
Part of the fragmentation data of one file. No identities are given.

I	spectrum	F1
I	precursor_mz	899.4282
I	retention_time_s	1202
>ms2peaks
    [803.3855,5]
    [821.3992,100]
    [822.4011,49]
    [839.4079,5]
    [863.4077,8]
    [899.4290,19]
//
